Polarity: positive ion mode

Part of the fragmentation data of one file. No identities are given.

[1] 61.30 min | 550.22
550.220(100)
